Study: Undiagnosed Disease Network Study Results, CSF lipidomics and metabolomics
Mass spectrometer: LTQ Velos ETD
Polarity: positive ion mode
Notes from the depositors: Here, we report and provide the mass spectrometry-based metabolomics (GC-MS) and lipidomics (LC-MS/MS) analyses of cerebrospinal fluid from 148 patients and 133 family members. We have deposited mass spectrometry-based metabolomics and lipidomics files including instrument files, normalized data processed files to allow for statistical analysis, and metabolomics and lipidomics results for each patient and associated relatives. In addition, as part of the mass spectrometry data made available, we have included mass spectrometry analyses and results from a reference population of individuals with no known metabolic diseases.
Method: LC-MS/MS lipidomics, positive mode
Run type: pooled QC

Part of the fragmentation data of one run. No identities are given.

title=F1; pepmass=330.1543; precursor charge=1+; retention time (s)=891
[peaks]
(145.088, 31%)
(185.989, 100%)
(200.954, 7%)
(207.091, 25%)
(225.131, 9%)
(237.262, 10%)
(238.227, 11%)
(241.176, 5%)
(256.195, 6%)
(258.211, 18%)
(258.971, 10%)
(262.027, 6%)
(266.035, 4%)
(270.160, 28%)
(270.992, 6%)
(271.940, 5%)
(285.238, 4%)
(288.260, 6%)
(294.291, 7%)
(311.230, 18%)
(312.315, 32%)
(313.199, 16%)
(321.668, 6%)

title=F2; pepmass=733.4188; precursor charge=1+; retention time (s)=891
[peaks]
(165.031, 5%)
(195.042, 75%)
(433.271, 100%)
(434.275, 6%)
(439.128, 57%)
(495.191, 35%)

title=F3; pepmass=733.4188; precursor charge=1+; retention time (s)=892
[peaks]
(433.249, 100%)
(495.119, 18%)
(677.285, 18%)

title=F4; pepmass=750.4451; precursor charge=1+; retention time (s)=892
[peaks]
(106.078, 6%)
(189.003, 6%)
(195.041, 34%)
(237.113, 6%)
(376.238, 7%)
(433.271, 100%)
(439.127, 43%)
(495.189, 41%)
(508.494, 6%)

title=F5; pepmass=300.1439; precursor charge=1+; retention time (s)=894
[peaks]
(96.073, 6%)
(111.006, 4%)
(137.109, 7%)
(216.103, 10%)
(222.154, 25%)
(232.164, 9%)
(240.122, 64%)
(241.217, 5%)
(242.157, 34%)
(254.284, 17%)
(258.195, 4%)
(263.159, 26%)
(282.264, 100%)
(283.212, 61%)

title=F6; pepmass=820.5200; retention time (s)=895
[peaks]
(433.366, 5%)
(733.390, 100%)
(734.121, 5%)
(761.630, 4%)
(762.539, 5%)
(802.470, 12%)
(803.584, 10%)
(820.529, 24%)

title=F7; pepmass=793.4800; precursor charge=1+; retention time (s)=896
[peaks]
(667.272, 10%)
(733.499, 10%)
(734.369, 37%)
(735.356, 100%)

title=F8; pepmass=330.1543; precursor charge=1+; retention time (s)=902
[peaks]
(73.066, 11%)
(130.130, 6%)
(145.149, 27%)
(171.033, 7%)
(186.048, 100%)
(207.177, 18%)
(237.298, 10%)
(238.281, 7%)
(245.187, 8%)
(255.210, 10%)
(256.185, 4%)
(258.053, 17%)
(268.338, 40%)
(272.155, 5%)
(294.141, 6%)
(311.220, 18%)
(312.252, 31%)
(313.263, 13%)

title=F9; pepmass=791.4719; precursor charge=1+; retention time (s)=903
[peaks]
(491.285, 77%)
(665.408, 82%)
(666.259, 5%)
(732.483, 8%)
(733.398, 100%)
(773.539, 13%)
(774.607, 9%)

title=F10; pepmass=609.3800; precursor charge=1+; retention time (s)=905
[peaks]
(249.098, 7%)
(309.308, 9%)
(325.116, 6%)
(343.289, 7%)
(349.065, 7%)
(353.280, 7%)
(363.197, 30%)
(419.279, 64%)
(455.354, 4%)
(471.408, 11%)
(475.242, 100%)
(477.102, 6%)
(493.104, 8%)
(500.768, 7%)
(524.958, 4%)
(549.514, 19%)
(551.401, 31%)
(552.267, 5%)
(553.382, 35%)
(564.870, 4%)
(566.448, 9%)
(570.936, 8%)
(572.939, 16%)
(591.306, 68%)
(592.466, 40%)
(597.005, 5%)
(599.648, 8%)
(600.845, 12%)

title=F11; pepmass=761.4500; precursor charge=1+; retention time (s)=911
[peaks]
(181.026, 12%)
(283.109, 4%)
(313.120, 26%)
(369.182, 26%)
(439.128, 67%)
(447.287, 24%)
(495.191, 68%)
(579.381, 5%)
(635.443, 100%)

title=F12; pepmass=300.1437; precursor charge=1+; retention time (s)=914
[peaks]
(106.093, 5%)
(146.134, 7%)
(170.212, 13%)
(179.063, 17%)
(187.191, 8%)
(208.040, 18%)
(214.797, 10%)
(216.250, 9%)
(218.239, 7%)
(224.151, 8%)
(232.160, 12%)
(240.008, 28%)
(242.091, 13%)
(261.992, 5%)
(264.155, 10%)
(265.201, 11%)
(282.250, 100%)
(283.244, 87%)

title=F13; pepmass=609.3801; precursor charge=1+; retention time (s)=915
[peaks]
(184.036, 12%)
(325.274, 13%)
(355.093, 21%)
(399.370, 14%)
(417.290, 10%)
(419.313, 27%)
(469.284, 10%)
(470.292, 14%)
(471.342, 9%)
(475.375, 17%)
(477.367, 10%)
(481.154, 10%)
(493.727, 12%)
(523.823, 11%)
(524.752, 11%)
(534.908, 10%)
(548.500, 13%)
(549.281, 28%)
(550.444, 22%)
(551.262, 48%)
(553.348, 21%)
(571.124, 20%)
(573.106, 38%)
(574.399, 22%)
(579.352, 11%)
(591.395, 100%)
(592.344, 47%)
(600.165, 12%)

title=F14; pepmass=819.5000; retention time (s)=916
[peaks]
(373.163, 18%)
(403.204, 17%)
(469.399, 16%)
(537.309, 30%)
(538.254, 45%)
(559.328, 20%)
(585.010, 17%)
(591.220, 29%)
(602.816, 11%)
(687.479, 12%)
(690.388, 21%)
(695.380, 14%)
(700.989, 27%)
(702.941, 13%)
(734.587, 33%)
(744.703, 12%)
(759.119, 35%)
(760.146, 22%)
(761.200, 100%)
(763.458, 15%)
(766.728, 17%)
(783.300, 28%)
(784.234, 21%)
(785.864, 25%)
(789.201, 13%)
(801.388, 49%)
(802.534, 41%)
(812.497, 12%)

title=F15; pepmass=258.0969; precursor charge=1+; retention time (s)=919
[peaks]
(73.979, 10%)
(79.109, 8%)
(90.123, 12%)
(95.101, 4%)
(134.130, 9%)
(146.004, 6%)
(150.131, 6%)
(157.104, 6%)
(158.134, 5%)
(162.020, 5%)
(183.191, 25%)
(186.211, 12%)
(187.130, 22%)
(188.960, 9%)
(190.157, 22%)
(198.228, 35%)
(199.252, 18%)
(200.193, 13%)
(202.198, 28%)
(212.224, 11%)
(218.113, 14%)
(223.194, 17%)
(225.109, 12%)
(226.202, 16%)
(230.287, 22%)
(239.193, 11%)
(240.130, 83%)
(241.163, 100%)

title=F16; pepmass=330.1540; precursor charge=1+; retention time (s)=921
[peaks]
(145.100, 37%)
(181.154, 5%)
(186.034, 100%)
(207.134, 12%)
(237.095, 13%)
(238.228, 16%)
(247.089, 5%)
(254.157, 5%)
(256.217, 16%)
(258.173, 10%)
(268.301, 25%)
(270.221, 47%)
(270.971, 8%)
(272.285, 16%)
(273.246, 4%)
(287.187, 5%)
(288.201, 7%)
(289.188, 4%)
(294.152, 6%)
(300.321, 5%)
(311.281, 25%)
(312.309, 32%)
(313.230, 15%)

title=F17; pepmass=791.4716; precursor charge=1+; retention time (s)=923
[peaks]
(313.117, 5%)
(369.181, 7%)
(419.252, 4%)
(439.128, 43%)
(495.190, 69%)
(607.411, 100%)
(733.418, 11%)

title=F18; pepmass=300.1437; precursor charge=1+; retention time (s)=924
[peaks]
(112.075, 4%)
(121.067, 7%)
(180.130, 7%)
(184.944, 10%)
(186.077, 5%)
(208.247, 7%)
(209.119, 13%)
(227.923, 8%)
(240.101, 11%)
(242.190, 12%)
(254.093, 5%)
(258.272, 5%)
(265.146, 8%)
(282.184, 16%)
(283.198, 100%)

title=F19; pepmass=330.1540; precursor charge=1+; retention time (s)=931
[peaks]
(73.028, 9%)
(130.121, 6%)
(145.102, 32%)
(186.069, 100%)
(187.077, 5%)
(188.113, 4%)
(207.131, 25%)
(237.222, 12%)
(238.205, 17%)
(246.007, 5%)
(255.259, 12%)
(256.251, 6%)
(258.116, 23%)
(270.302, 49%)
(272.289, 24%)
(293.982, 7%)
(311.252, 21%)
(312.244, 40%)
(313.082, 19%)

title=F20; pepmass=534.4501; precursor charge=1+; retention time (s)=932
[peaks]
(186.037, 73%)
(233.164, 21%)
(250.313, 10%)
(253.141, 17%)
(256.233, 11%)
(349.296, 8%)
(414.460, 12%)
(416.209, 13%)
(417.155, 18%)
(433.483, 9%)
(439.378, 14%)
(447.408, 14%)
(458.329, 8%)
(460.249, 10%)
(461.231, 9%)
(474.263, 24%)
(475.455, 22%)
(476.393, 15%)
(497.418, 17%)
(498.457, 17%)
(499.260, 29%)
(516.237, 94%)
(517.260, 100%)
(518.111, 12%)
(525.642, 36%)
(526.597, 13%)
(529.277, 23%)
(530.164, 12%)

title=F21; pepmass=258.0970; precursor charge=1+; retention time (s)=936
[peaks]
(62.027, 8%)
(89.117, 6%)
(90.080, 5%)
(129.150, 16%)
(140.030, 5%)
(147.067, 9%)
(158.934, 8%)
(165.118, 8%)
(168.000, 8%)
(169.202, 5%)
(174.940, 7%)
(186.034, 15%)
(200.213, 28%)
(214.264, 4%)
(215.047, 12%)
(215.996, 19%)
(217.013, 7%)
(219.953, 5%)
(222.119, 8%)
(223.204, 12%)
(227.219, 12%)
(229.042, 4%)
(230.029, 11%)
(239.025, 7%)
(240.193, 50%)
(241.042, 100%)
(258.099, 100%)

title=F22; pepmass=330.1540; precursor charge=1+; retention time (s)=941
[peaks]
(120.034, 5%)
(130.135, 5%)
(145.186, 62%)
(146.187, 7%)
(153.073, 7%)
(186.062, 100%)
(206.152, 6%)
(207.246, 13%)
(225.101, 5%)
(237.242, 14%)
(238.273, 5%)
(244.191, 5%)
(254.073, 6%)
(258.123, 37%)
(261.850, 9%)
(269.229, 10%)
(270.277, 37%)
(272.332, 12%)
(273.924, 7%)
(294.103, 8%)
(300.212, 5%)
(311.252, 21%)
(312.251, 18%)
(313.192, 33%)

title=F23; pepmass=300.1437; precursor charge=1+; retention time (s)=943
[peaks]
(95.081, 7%)
(126.948, 8%)
(168.100, 5%)
(185.941, 15%)
(202.197, 7%)
(218.184, 8%)
(229.173, 7%)
(232.170, 45%)
(239.141, 10%)
(240.182, 33%)
(241.094, 14%)
(254.262, 15%)
(258.977, 12%)
(282.178, 100%)
(283.196, 95%)

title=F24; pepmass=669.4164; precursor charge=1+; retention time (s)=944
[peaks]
(138.144, 5%)
(164.920, 14%)
(181.026, 15%)
(222.880, 6%)
(268.156, 7%)
(283.112, 11%)
(283.262, 13%)
(294.206, 7%)
(313.119, 23%)
(344.378, 6%)
(357.147, 11%)
(369.182, 87%)
(499.240, 100%)
(500.239, 14%)
(555.301, 69%)
(556.303, 25%)
(557.206, 41%)
(611.363, 13%)
(612.352, 8%)
(613.267, 59%)
(614.276, 16%)
(624.427, 12%)

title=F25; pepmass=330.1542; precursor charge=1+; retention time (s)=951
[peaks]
(145.119, 8%)
(171.156, 3%)
(186.078, 29%)
(207.068, 6%)
(256.275, 2%)
(258.182, 6%)
(268.247, 7%)
(271.014, 3%)
(271.994, 3%)
(284.187, 2%)
(288.094, 2%)
(293.961, 3%)
(295.001, 2%)
(312.309, 6%)
(313.216, 6%)
(330.154, 100%)

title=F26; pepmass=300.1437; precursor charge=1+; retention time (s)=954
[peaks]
(68.012, 5%)
(157.089, 8%)
(165.166, 7%)
(167.975, 11%)
(190.021, 11%)
(200.125, 28%)
(210.058, 23%)
(241.984, 13%)
(245.098, 27%)
(251.058, 5%)
(252.095, 13%)
(254.260, 11%)
(255.055, 5%)
(258.079, 16%)
(259.117, 15%)
(264.230, 6%)
(269.082, 5%)
(282.150, 100%)
(283.348, 96%)

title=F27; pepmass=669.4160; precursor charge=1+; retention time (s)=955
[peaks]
(108.958, 10%)
(164.921, 12%)
(181.025, 16%)
(208.005, 15%)
(215.034, 9%)
(222.978, 7%)
(289.319, 8%)
(298.331, 10%)
(313.120, 23%)
(369.182, 100%)
(441.966, 9%)
(499.235, 14%)
(557.205, 42%)
(613.267, 91%)

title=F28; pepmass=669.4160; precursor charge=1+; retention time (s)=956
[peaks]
(369.206, 5%)
(557.114, 6%)
(611.299, 12%)
(613.234, 100%)
(633.411, 5%)
(640.940, 6%)
(651.556, 15%)
(652.429, 7%)

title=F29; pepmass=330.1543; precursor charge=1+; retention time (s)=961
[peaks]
(130.140, 8%)
(145.139, 27%)
(186.040, 100%)
(196.910, 6%)
(207.073, 11%)
(237.273, 10%)
(255.277, 7%)
(256.272, 11%)
(258.072, 12%)
(267.266, 6%)
(268.237, 20%)
(270.140, 29%)
(270.909, 8%)
(272.145, 10%)
(274.256, 5%)
(281.004, 4%)
(285.200, 5%)
(295.145, 6%)
(308.935, 5%)
(311.236, 25%)
(312.224, 20%)
(313.240, 12%)

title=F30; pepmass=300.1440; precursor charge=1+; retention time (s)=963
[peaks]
(149.047, 5%)
(168.031, 11%)
(183.852, 6%)
(206.115, 5%)
(212.192, 8%)
(214.193, 23%)
(214.935, 7%)
(219.200, 8%)
(225.267, 8%)
(226.250, 23%)
(240.231, 22%)
(241.865, 25%)
(245.186, 16%)
(254.185, 10%)
(257.133, 36%)
(258.879, 7%)
(263.990, 9%)
(265.121, 26%)
(282.161, 100%)
(283.200, 70%)
(285.199, 32%)

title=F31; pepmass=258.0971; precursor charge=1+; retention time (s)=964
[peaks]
(58.043, 9%)
(105.986, 12%)
(124.141, 16%)
(155.125, 12%)
(165.122, 9%)
(167.074, 9%)
(168.192, 15%)
(173.093, 9%)
(175.178, 14%)
(176.031, 20%)
(184.191, 8%)
(186.124, 35%)
(187.086, 8%)
(189.988, 13%)
(194.098, 14%)
(198.073, 26%)
(199.092, 16%)
(200.106, 17%)
(201.207, 17%)
(203.089, 7%)
(212.191, 13%)
(213.078, 13%)
(214.954, 7%)
(217.109, 18%)
(222.147, 20%)
(228.187, 8%)
(240.164, 57%)
(241.158, 100%)

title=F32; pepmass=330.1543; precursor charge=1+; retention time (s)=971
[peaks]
(106.084, 5%)
(145.183, 30%)
(172.176, 4%)
(186.106, 100%)
(207.169, 19%)
(213.170, 6%)
(213.961, 4%)
(237.239, 7%)
(255.132, 12%)
(258.134, 26%)
(268.179, 31%)
(269.323, 11%)
(270.236, 39%)
(271.125, 8%)
(288.098, 4%)
(293.924, 4%)
(311.175, 14%)
(312.162, 46%)
(313.137, 14%)

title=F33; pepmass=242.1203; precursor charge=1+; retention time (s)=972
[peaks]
(96.918, 5%)
(109.114, 10%)
(126.156, 7%)
(143.161, 4%)
(155.122, 6%)
(156.126, 5%)
(163.096, 9%)
(164.948, 6%)
(178.052, 4%)
(182.203, 100%)
(183.104, 93%)
(184.222, 24%)
(185.059, 4%)
(200.122, 57%)
(206.256, 23%)
(212.092, 5%)
(214.111, 5%)
(224.189, 86%)
(225.117, 48%)

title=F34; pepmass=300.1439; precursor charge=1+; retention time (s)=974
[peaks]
(105.969, 33%)
(109.061, 20%)
(110.962, 5%)
(142.169, 6%)
(168.112, 16%)
(200.039, 16%)
(214.957, 9%)
(223.173, 6%)
(225.272, 8%)
(239.986, 4%)
(242.117, 12%)
(254.163, 23%)
(259.117, 15%)
(264.226, 36%)
(280.174, 12%)
(282.331, 100%)
(283.208, 81%)

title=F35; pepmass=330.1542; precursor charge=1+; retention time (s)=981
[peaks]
(172.136, 5%)
(186.145, 100%)
(187.177, 4%)
(197.137, 4%)
(207.205, 10%)
(213.224, 4%)
(237.220, 12%)
(244.141, 5%)
(253.049, 7%)
(258.177, 19%)
(262.262, 5%)
(268.300, 26%)
(272.167, 5%)
(287.216, 8%)
(288.324, 4%)
(311.348, 19%)
(312.267, 24%)
(313.312, 6%)

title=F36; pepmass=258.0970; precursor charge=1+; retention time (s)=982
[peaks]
(89.127, 18%)
(90.009, 19%)
(103.101, 29%)
(104.107, 14%)
(107.994, 6%)
(109.123, 9%)
(122.033, 5%)
(128.161, 10%)
(142.091, 7%)
(145.092, 20%)
(153.098, 6%)
(157.178, 17%)
(160.182, 16%)
(167.874, 7%)
(170.006, 9%)
(171.196, 23%)
(189.937, 8%)
(197.986, 55%)
(198.951, 13%)
(199.954, 36%)
(201.105, 4%)
(202.182, 23%)
(213.238, 8%)
(216.881, 27%)
(229.098, 8%)
(239.122, 12%)
(240.211, 100%)
(241.088, 100%)

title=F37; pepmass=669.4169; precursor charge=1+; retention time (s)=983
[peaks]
(107.883, 7%)
(142.813, 7%)
(275.206, 8%)
(369.183, 11%)
(391.779, 8%)
(499.239, 96%)
(555.303, 100%)
(557.206, 15%)
(611.362, 18%)

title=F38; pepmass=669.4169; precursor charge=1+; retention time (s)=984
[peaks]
(608.713, 6%)
(611.296, 100%)
(613.317, 48%)
(615.343, 5%)
(652.659, 5%)

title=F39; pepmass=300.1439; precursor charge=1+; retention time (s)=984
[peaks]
(81.021, 16%)
(106.113, 7%)
(115.098, 7%)
(157.181, 7%)
(167.218, 10%)
(184.100, 8%)
(194.117, 17%)
(212.270, 30%)
(214.804, 10%)
(226.163, 26%)
(231.282, 9%)
(232.187, 17%)
(239.178, 5%)
(240.120, 69%)
(242.193, 12%)
(243.852, 10%)
(245.091, 12%)
(255.231, 6%)
(256.103, 6%)
(281.120, 6%)
(282.243, 48%)
(283.204, 100%)

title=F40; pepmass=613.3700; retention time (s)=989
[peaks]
(444.180, 4%)
(445.183, 6%)
(499.239, 5%)
(500.243, 46%)
(501.245, 100%)
(556.305, 11%)
(557.309, 52%)
(613.371, 7%)

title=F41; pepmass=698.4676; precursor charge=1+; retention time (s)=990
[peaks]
(311.363, 5%)
(581.084, 4%)
(611.315, 100%)
(639.468, 4%)
(680.558, 7%)
(681.488, 15%)

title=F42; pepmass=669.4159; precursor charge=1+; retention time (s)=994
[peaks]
(95.981, 16%)
(99.017, 17%)
(177.011, 19%)
(204.760, 21%)
(230.814, 18%)
(258.147, 20%)
(290.147, 21%)
(324.746, 17%)
(412.203, 19%)
(439.008, 20%)
(443.161, 25%)
(497.714, 23%)
(499.239, 100%)
(555.306, 58%)
(613.269, 54%)

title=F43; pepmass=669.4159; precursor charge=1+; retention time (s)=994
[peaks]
(369.100, 10%)
(391.084, 20%)
(402.324, 6%)
(403.299, 5%)
(446.037, 5%)
(496.465, 5%)
(549.534, 9%)
(568.143, 7%)
(592.321, 5%)
(593.718, 5%)
(609.331, 6%)
(611.310, 92%)
(613.311, 100%)
(631.312, 5%)
(640.879, 10%)
(650.365, 6%)
(651.816, 7%)
(654.534, 7%)
(658.053, 5%)
(659.141, 5%)
(660.338, 4%)

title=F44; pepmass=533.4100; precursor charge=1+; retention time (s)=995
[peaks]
(111.141, 10%)
(125.086, 4%)
(167.134, 5%)
(185.170, 4%)
(273.136, 17%)
(274.159, 22%)
(275.137, 34%)
(291.116, 12%)
(292.169, 16%)
(293.164, 24%)
(345.198, 24%)
(346.201, 52%)
(347.185, 100%)
(514.512, 21%)
(515.356, 66%)

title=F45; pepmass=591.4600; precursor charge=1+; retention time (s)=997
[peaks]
(309.166, 13%)
(323.237, 4%)
(385.131, 33%)
(386.190, 22%)
(387.145, 16%)
(504.185, 6%)
(531.130, 12%)
(532.328, 37%)
(533.380, 69%)
(535.326, 4%)
(572.591, 18%)
(573.328, 100%)
(574.326, 80%)
(582.769, 13%)

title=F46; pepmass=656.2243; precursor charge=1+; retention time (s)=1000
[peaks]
(237.056, 17%)
(606.520, 11%)
(607.154, 100%)

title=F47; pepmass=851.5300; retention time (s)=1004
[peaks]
(493.310, 21%)
(667.478, 23%)
(793.425, 100%)

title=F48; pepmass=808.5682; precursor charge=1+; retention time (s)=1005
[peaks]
(184.039, 16%)
(537.270, 15%)
(606.386, 4%)
(620.441, 4%)
(621.372, 28%)
(648.547, 16%)
(649.442, 51%)
(650.385, 100%)
(666.393, 21%)
(762.541, 11%)

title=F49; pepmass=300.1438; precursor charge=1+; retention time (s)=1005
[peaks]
(83.075, 5%)
(102.099, 6%)
(109.103, 9%)
(157.174, 8%)
(163.096, 8%)
(176.095, 10%)
(224.971, 11%)
(239.960, 7%)
(242.135, 11%)
(245.179, 7%)
(246.177, 8%)
(254.030, 4%)
(256.172, 13%)
(257.975, 8%)
(262.947, 8%)
(264.217, 18%)
(282.184, 79%)
(283.242, 100%)
(283.917, 20%)

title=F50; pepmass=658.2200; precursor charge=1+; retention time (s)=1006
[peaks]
(163.060, 6%)
(237.079, 100%)
(238.080, 28%)
(239.076, 40%)
(313.095, 5%)

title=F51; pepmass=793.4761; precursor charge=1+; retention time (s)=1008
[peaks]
(127.015, 61%)
(189.031, 17%)
(197.058, 7%)
(227.068, 75%)
(241.062, 8%)
(245.094, 54%)
(301.156, 6%)
(337.310, 29%)
(367.321, 100%)
(401.209, 62%)
(493.329, 95%)
(667.470, 86%)
